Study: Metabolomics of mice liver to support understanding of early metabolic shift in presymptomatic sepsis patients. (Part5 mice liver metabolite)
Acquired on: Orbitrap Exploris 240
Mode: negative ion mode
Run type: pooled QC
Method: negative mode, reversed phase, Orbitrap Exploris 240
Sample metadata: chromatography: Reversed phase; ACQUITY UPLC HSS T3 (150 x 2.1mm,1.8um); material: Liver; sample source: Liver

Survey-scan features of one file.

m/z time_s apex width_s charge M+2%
598.854 724 4.1e4 62 - -
233.890 724 4.0e4 22 - -
214.880 724 3.9e4 34 - -
612.747 728 4.1e4 5 - -
219.951 728 9.8e4 3 - -
186.934 728 5.1e4 64 - -
141.936 728 3.9e4 23 - -
224.909 729 4.1e4 37 - -
102.934 730 9.0e4 6 - -
172.894 731 4.7e4 20 - -
210.867 731 4.9e4 20 - -
212.921 732 5.6e4 41 - -
464.803 732 4.7e4 56 - -
250.884 732 4.6e4 6 - -
308.864 732 4.4e4 30 - -
266.896 732 3.9e4 11 - -
553.876 733 4.0e4 14 - -
251.915 734 4.6e4 36 - -
372.901 735 4.8e4 20 - -
203.074 736 4.2e4 21 - -
342.825 737 3.8e4 11 - -
219.951 737 1.3e5 29 - -
147.939 737 4.1e4 132 - -
482.811 737 3.8e4 9 - -
175.962 738 6.9e4 28 - -
187.889 738 4.7e4 151 - -
188.888 738 4.4e4 71 - -
289.895 738 4.2e4 47 - -
199.887 738 4.0e4 9 - -
576.863 739 5.0e4 61 - -
89.941 739 4.0e4 78 - -
124.891 740 5.1e4 61 - -
519.778 740 3.9e4 54 - -
171.947 741 3.9e4 8 - -
288.936 741 4.6e4 51 - -
398.886 741 4.0e4 5 - -
134.895 742 2.9e5 3 - -
212.911 742 2.7e5 3 - -
130.937 742 2.3e5 5 - -
515.823 742 2.2e5 3 - -
259.872 742 1.7e5 3 - -
338.874 742 1.7e5 4 - -
241.914 742 1.7e5 3 - -
83.931 742 1.6e5 3 - -
127.942 742 1.3e5 3 - -
201.867 742 1.2e5 6 - -
121.905 742 1.1e5 7 - -
158.939 742 1.1e5 3 - -
235.827 742 1.1e5 5 - -
527.808 742 1.0e5 3 - -
350.858 742 9.8e4 5 - -
147.947 742 9.5e4 5 - -
202.929 742 8.9e4 3 - -
174.926 742 8.5e4 5 - -
262.858 742 8.1e4 8 - -
114.949 742 8.0e4 7 - -
500.785 742 7.4e4 5 - -
225.798 742 5.0e4 3 - -
231.871 742 4.7e4 18 - -
309.857 742 4.5e4 63 - -
130.939 742 4.3e4 34 - -
120.908 742 3.8e4 6 - -
206.855 743 4.8e4 13 - -
223.901 744 1.3e5 6 - -
654.806 744 4.2e4 20 - -
102.933 745 8.2e4 9 - -
191.932 745 5.0e4 18 - -
464.164 745 4.0e4 27 - -
162.934 746 5.5e4 20 - -
390.872 746 5.4e4 95 - -
187.889 747 4.6e4 35 - -
223.901 748 1.2e5 11 - -
218.952 748 4.5e4 36 - -
464.802 749 3.9e4 24 - -
327.831 749 4.7e4 62 - -
624.707 749 4.6e4 13 - -
355.849 749 3.9e4 9 - -
102.934 751 7.4e4 11 - -
259.872 751 4.0e4 6 - -
199.887 751 5.0e4 38 - -
793.691 753 4.0e4 31 - -
462.878 753 5.9e4 5 - -
209.919 754 4.7e4 10 - -
266.896 755 4.3e4 53 - -
212.911 757 1.2e5 3 - -
142.929 757 5.1e4 7 - -
131.935 757 4.1e4 7 - -
147.935 757 3.9e4 5 - -
766.695 757 3.8e4 12 - -
102.934 758 8.1e4 8 - -
191.932 758 5.6e4 22 - -
305.870 758 4.6e4 117 - -
474.781 758 4.1e4 7 - -
561.865 758 4.0e4 18 - -
624.707 759 5.1e4 4 - -
754.741 760 5.0e4 13 - -
147.942 760 3.9e4 35 - -
219.951 761 1.1e5 3 - -
507.876 761 3.9e4 61 - -
206.855 762 5.6e4 66 - -
228.897 762 4.3e4 35 - -
297.925 763 4.4e4 65 - -
176.949 763 4.2e4 53 - -
657.717 764 4.2e4 23 - -
172.894 765 4.1e4 22 - -
102.934 766 8.1e4 7 - -
390.872 766 4.4e4 32 - -
223.901 767 1.4e5 12 - -
673.742 767 5.8e4 65 - -
218.952 767 4.0e4 12 - -
672.780 768 3.9e4 28 - -
624.707 768 3.9e4 26 - -
102.934 770 8.7e4 9 - -
619.767 770 5.5e4 16 - -
219.951 772 1.5e5 12 - -
550.799 772 5.8e4 14 - -
654.720 772 4.3e4 7 - -
418.846 772 4.2e4 3 - -
527.808 772 4.0e4 4 - -
223.902 773 1.6e5 18 - -
175.962 773 8.3e4 3 - -
260.917 773 4.8e4 82 - -
186.888 774 4.0e4 7 - -
452.923 774 3.8e4 19 - -
146.884 775 3.8e4 36 - -
579.812 776 3.9e4 14 - -
104.929 777 4.9e4 43 - -
219.951 778 1.2e5 13 - -
149.004 778 4.8e4 71 - -
468.816 778 4.2e4 20 - -
610.810 778 4.0e4 49 - -
553.876 780 4.4e4 52 - -
464.164 780 1.9e5 6 1 27
474.192 780 9.2e4 8 - -
518.831 781 4.2e4 10 - -
519.778 781 4.0e4 37 - -
454.135 781 2.1e5 7 1 55
766.054 781 6.2e4 5 - -
477.141 781 6.0e4 6 - -
487.170 781 4.3e4 5 - -
176.949 781 4.1e4 13 - -
257.920 781 4.0e4 37 - -
102.933 782 6.3e4 5 - -
367.877 782 4.0e4 15 - -
235.827 787 5.0e4 9 - -
201.867 787 4.3e4 11 - -
102.934 787 7.6e4 11 - -
191.932 788 5.0e4 9 - -
437.814 788 4.3e4 12 - -
146.884 788 4.0e4 7 - -
327.831 789 4.8e4 61 - -
223.902 791 1.4e5 13 - -
155.897 791 4.0e4 24 - -
151.884 792 6.0e4 83 - -
672.780 792 3.9e4 39 - -
393.894 793 4.4e4 83 - -
172.894 795 4.6e4 34 - -
216.871 795 4.5e4 6 - -
233.890 795 4.5e4 69 - -
181.907 795 4.2e4 5 - -
210.867 795 4.7e4 58 - -
241.914 797 7.7e4 18 - -
174.952 797 4.4e4 15 - -
451.808 797 5.1e4 88 - -
349.903 797 3.9e4 34 - -
390.873 799 3.9e4 22 - -
260.917 799 6.0e4 44 - -
191.932 800 4.2e4 11 - -
141.936 800 4.0e4 31 - -
522.776 800 4.0e4 14 - -
624.755 801 4.4e4 13 - -
250.884 801 3.9e4 7 - -
199.887 801 3.9e4 14 - -
184.890 802 4.9e4 112 - -
407.879 802 4.1e4 15 - -
104.929 803 4.4e4 46 - -
507.876 804 3.9e4 7 - -
624.708 805 3.8e4 14 - -
202.929 805 4.6e4 14 - -
89.941 805 4.4e4 84 - -
223.901 806 1.4e5 11 - -
518.831 806 4.3e4 20 - -
452.923 806 4.1e4 18 - -
304.915 807 4.8e4 15 - -
201.867 807 4.7e4 8 - -
199.851 807 4.5e4 7 - -
235.827 807 4.3e4 20 - -
342.854 807 4.1e4 94 - -
175.962 807 7.1e4 21 - -
384.874 807 4.3e4 84 - -
550.799 807 4.1e4 39 - -
251.915 808 4.2e4 30 - -
657.718 809 6.1e4 16 - -
519.778 809 4.7e4 45 - -
248.922 809 4.3e4 6 - -
583.811 809 4.2e4 7 - -
372.901 810 4.6e4 62 - -
284.878 810 4.2e4 14 - -
231.871 810 4.0e4 38 - -
529.803 811 2.9e5 5 - -
